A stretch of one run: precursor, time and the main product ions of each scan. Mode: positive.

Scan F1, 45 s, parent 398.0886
Strong, > 20 %: 398.088. Medium, 5–20 %: 78.070 78.075 166.990 199.016 301.036 312.218 312.276 312.312 313.035. Weak, ≤ 5 %: 78.058 78.079 112.076 157.990 185.000 210.010 224.996 283.023 291.030 294.053 309.039 312.341.

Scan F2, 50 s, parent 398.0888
Strong, > 20 %: 398.089. Medium, 5–20 %: 78.075 157.990 199.017 216.020 283.025 301.035 309.040 312.274 313.037. Weak, ≤ 5 %: 78.070 166.990 176.002 182.014 185.001 210.010 227.013 241.015 252.043 291.030 312.311 370.755.

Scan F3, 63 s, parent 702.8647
Strong, > 20 %: 90.977 158.964 226.952. Medium, 5–20 %: 362.926 430.913. Weak, ≤ 5 %: 294.938.

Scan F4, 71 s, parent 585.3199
Strong, > 20 %: 585.319. Medium, 5–20 %: 368.176 385.203 439.213 467.208. Weak, ≤ 5 %: 84.082 241.112 257.109 284.119 285.103 303.113 367.193 386.188 407.189 425.198 449.202 468.279 532.272 549.298 550.284 567.307 568.292.

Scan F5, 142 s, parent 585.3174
Strong, > 20 %: 585.319. Medium, 5–20 %: 368.177 385.203 439.214 467.209. Weak, ≤ 5 %: 223.126 241.114 256.101 303.117 425.200 468.268 568.297.

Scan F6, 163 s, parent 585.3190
Strong, > 20 %: 585.319. Medium, 5–20 %: 368.174 385.202 439.214 467.208. Weak, ≤ 5 %: 225.962 413.938 425.196.

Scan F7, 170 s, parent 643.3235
Strong, > 20 %: 543.309 643.325. Medium, 5–20 %: 78.104 312.382 443.207 508.269 525.218 525.295. Weak, ≤ 5 %: 98.120 130.902 292.354 295.702 345.160.

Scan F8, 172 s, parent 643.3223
Strong, > 20 %: 543.309 643.324. Medium, 5–20 %: 425.199 443.209 508.270 525.293. Weak, ≤ 5 %: 78.043 83.073 347.883 426.182 490.263 626.302.

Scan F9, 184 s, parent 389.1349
Strong, > 20 %: 104.993 162.091 307.138 329.120 343.165 369.135. Medium, 5–20 %: 136.076 145.065 147.080 191.071 208.097 247.117 282.146 297.160 298.144 327.123 389.134. Weak, ≤ 5 %: 149.060 182.082 357.181.

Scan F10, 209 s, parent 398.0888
Strong, > 20 %: 398.089. Medium, 5–20 %: 199.017 283.026 301.035. Weak, ≤ 5 %: 131.974 157.990 166.990 173.014 181.007 182.014 185.000 210.009 216.020 269.045 270.018 291.029 309.041 313.035 327.051 333.026 338.066 356.077.

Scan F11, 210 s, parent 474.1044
Strong, > 20 %: 189.032 318.098 319.101 403.122 429.102 457.098. Medium, 5–20 %: 131.975 206.035 215.012 229.027 255.043 270.029 271.034 281.020 289.042 299.028 345.081 361.112 439.086 458.081. Weak, ≤ 5 %: 188.024 253.025.

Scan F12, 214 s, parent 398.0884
Strong, > 20 %: 398.088. Medium, 5–20 %: 182.014 199.016 266.083 283.025 301.035. Weak, ≤ 5 %: 110.020 112.076 143.975 157.990 166.991 199.001 210.009 210.982 241.014 265.080 309.039 313.038 319.050 356.081.

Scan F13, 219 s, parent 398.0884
Strong, > 20 %: 398.088. Medium, 5–20 %: 199.017 265.081 266.083 283.025 301.034. Weak, ≤ 5 %: 157.989 185.001 224.996 241.013 252.043 313.035.

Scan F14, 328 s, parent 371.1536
Strong, > 20 %: 257.078 258.062 325.141. Medium, 5–20 %: 113.035 212.057 307.129. Weak, ≤ 5 %: 86.097 230.067.

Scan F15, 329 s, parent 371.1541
Strong, > 20 %: 257.078 258.062 325.141. Medium, 5–20 %: 212.057 230.067 307.130. Weak, ≤ 5 %: 86.061 86.097 113.035.

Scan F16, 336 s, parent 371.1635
Strong, > 20 %: 258.063 325.141 371.164. Medium, 5–20 %: 212.057 257.079. Weak, ≤ 5 %: 79.006 150.081 303.336.

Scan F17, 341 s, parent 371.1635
Strong, > 20 %: 371.163. Medium, 5–20 %: 258.063 325.142. Weak, ≤ 5 %: 86.060 180.086 243.072 257.077 268.264 342.909.

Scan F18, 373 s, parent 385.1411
Strong, > 20 %: 195.063 213.074 281.100 299.110 385.143. Medium, 5–20 %: 344.131. Weak, ≤ 5 %: 80.941 100.918 110.101 127.037 251.244 318.829.

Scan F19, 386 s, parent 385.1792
Strong, > 20 %: 344.136 385.182. Medium, 5–20 %: 134.055 192.981 282.243 312.678.

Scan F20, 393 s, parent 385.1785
Strong, > 20 %: 385.180. Medium, 5–20 %: 312.672 344.136. Weak, ≤ 5 %: 75.894.

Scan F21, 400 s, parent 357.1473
Strong, > 20 %: 211.131 357.147. Weak, ≤ 5 %: 90.977 169.047 242.875 283.980 345.666.

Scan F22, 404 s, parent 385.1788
Strong, > 20 %: 385.180. Medium, 5–20 %: 312.683 344.134. Weak, ≤ 5 %: 86.097.

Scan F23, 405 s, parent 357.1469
Strong, > 20 %: 211.131 357.147. Medium, 5–20 %: 90.977 169.048 187.058. Weak, ≤ 5 %: 147.047 310.957.

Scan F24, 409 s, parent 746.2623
Strong, > 20 %: 430.206 474.232 610.249 746.264. Medium, 5–20 %: 294.190 373.185. Weak, ≤ 5 %: 93.972 160.149 198.778 243.838 321.338 566.223.

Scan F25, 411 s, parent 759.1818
Strong, > 20 %: 348.065 404.113 405.123 623.168 759.184. Medium, 5–20 %: 137.024 194.081 321.077 347.056 361.095 365.067 403.104 540.130 605.157. Weak, ≤ 5 %: 106.053 204.080 379.938 650.983 710.155 731.223.

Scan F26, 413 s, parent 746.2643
Strong, > 20 %: 373.184 430.206 474.233 610.249 746.264. Medium, 5–20 %: 294.192 329.161 566.223. Weak, ≤ 5 %: 80.090 112.968 211.154 261.787 266.181 312.694 324.919 334.660 338.214 386.177 399.258 430.261 500.205 548.083.

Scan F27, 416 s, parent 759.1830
Strong, > 20 %: 348.065 404.115 405.123 623.168 759.184. Medium, 5–20 %: 137.024 194.081 347.055 361.100 365.066 540.130. Weak, ≤ 5 %: 141.103 291.009 308.010 321.078 330.053 332.073 374.081 403.108 470.125 522.122 605.157.

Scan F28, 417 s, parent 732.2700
Strong, > 20 %: 495.205 578.242 714.257. Medium, 5–20 %: 137.024 141.103 194.081 285.105 303.114 342.162 477.194 478.178 521.185 596.255.

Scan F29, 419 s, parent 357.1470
Strong, > 20 %: 357.148. Medium, 5–20 %: 90.977 137.023 194.884 220.934 310.956. Weak, ≤ 5 %: 179.141.

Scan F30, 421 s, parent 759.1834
Strong, > 20 %: 348.065 404.115 405.122 623.168 759.184. Medium, 5–20 %: 194.082 347.058 361.097 365.070 540.130. Weak, ≤ 5 %: 91.953 102.911 113.072 132.153 137.024 303.361 403.110 441.824 460.831 653.126.

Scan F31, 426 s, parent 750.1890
Strong, > 20 %: 513.126 531.137 750.190. Weak, ≤ 5 %: 96.081 137.024 204.038 277.751 430.099 446.087 449.086 456.067 458.086 487.112 495.117 496.101 513.200 532.124 549.144 557.116 596.167 597.143 667.153.

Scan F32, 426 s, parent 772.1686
Strong, > 20 %: 772.171. Medium, 5–20 %: 155.972 204.201 302.680 535.108 553.115 571.128 693.126.

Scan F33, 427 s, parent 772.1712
Strong, > 20 %: 772.172. Medium, 5–20 %: 297.874 367.183 535.109 553.118 571.123 630.296 689.129.

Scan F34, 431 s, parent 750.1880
Strong, > 20 %: 513.124 531.137 750.190. Medium, 5–20 %: 615.891. Weak, ≤ 5 %: 113.860 143.999 157.799 177.025 484.095 495.116 543.708 596.163.

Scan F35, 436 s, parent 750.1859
Strong, > 20 %: 513.125 750.188. Medium, 5–20 %: 526.833 531.138 556.349 622.490 636.406 742.154.

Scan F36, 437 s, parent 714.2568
Strong, > 20 %: 578.243 714.257. Medium, 5–20 %: 137.023 285.104 478.179 495.204. Weak, ≤ 5 %: 97.071 106.921 141.102 466.561 497.335 524.774 553.264 561.216.

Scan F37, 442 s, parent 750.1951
Strong, > 20 %: 478.205 513.123 531.136 614.224. Medium, 5–20 %: 101.890 192.228 193.887 351.138 395.165 434.177 513.054 552.175.

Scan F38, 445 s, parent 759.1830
Strong, > 20 %: 348.064 404.115 405.123 623.168 759.184. Medium, 5–20 %: 137.024 194.082 347.058 361.099 365.067 540.132. Weak, ≤ 5 %: 141.103 291.008 308.009 321.078 330.055 374.082 387.078 431.103 487.149 568.127 605.157.

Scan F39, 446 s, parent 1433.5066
Strong, > 20 %: 592.239 728.255. Medium, 5–20 %: 399.199 456.221 535.310 548.212 614.100 1006.946 1174.940 1394.346. Weak, ≤ 5 %: 91.953 237.057 248.242 423.929 462.757 516.422 544.906 1043.726 1351.473.

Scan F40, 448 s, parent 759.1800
Strong, > 20 %: 348.064 404.114 405.123 623.167 759.183. Medium, 5–20 %: 347.055 361.098 540.129. Weak, ≤ 5 %: 137.023 141.103 194.082 291.006 308.010 322.087 365.068 374.082 403.110 431.102 432.106 522.122 568.123 606.139.

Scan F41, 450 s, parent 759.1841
Strong, > 20 %: 348.065 404.115 405.123 623.168 759.182. Medium, 5–20 %: 137.024 194.082 347.057 361.097 365.068 540.131. Weak, ≤ 5 %: 141.102 291.005 308.010 321.079 330.054 346.050 360.066 388.081 455.103 568.124 622.167.

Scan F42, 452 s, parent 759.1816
Strong, > 20 %: 348.064 404.114 405.123 623.167 759.183. Medium, 5–20 %: 137.024 347.056 431.100 540.130. Weak, ≤ 5 %: 141.102 194.081 204.081 301.047 308.008 325.953 361.098 365.067 432.104 483.076 605.153 655.685 740.747.

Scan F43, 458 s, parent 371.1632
Strong, > 20 %: 268.263 371.164. Medium, 5–20 %: 130.162 289.914. Weak, ≤ 5 %: 109.054 123.117 160.049.

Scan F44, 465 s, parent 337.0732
Strong, > 20 %: 337.073. Weak, ≤ 5 %: 105.956 296.191 319.224.

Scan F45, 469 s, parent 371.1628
Strong, > 20 %: 371.163. Medium, 5–20 %: 92.885 162.831 268.264.

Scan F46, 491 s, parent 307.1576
Strong, > 20 %: 213.007 214.986 229.002 255.053 257.033 307.157. Medium, 5–20 %: 170.964 197.011 198.991 219.989 225.044 230.981 232.997 239.059 241.039 247.013 248.991 261.015 267.090 283.085. Weak, ≤ 5 %: 135.101 272.805.

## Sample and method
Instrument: Q Exactive
Material: siderophore standard mixture
Run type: standard
Dose: 5 uM iron
Data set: Iron titration into siderophore standards - negative ionization
MassIVE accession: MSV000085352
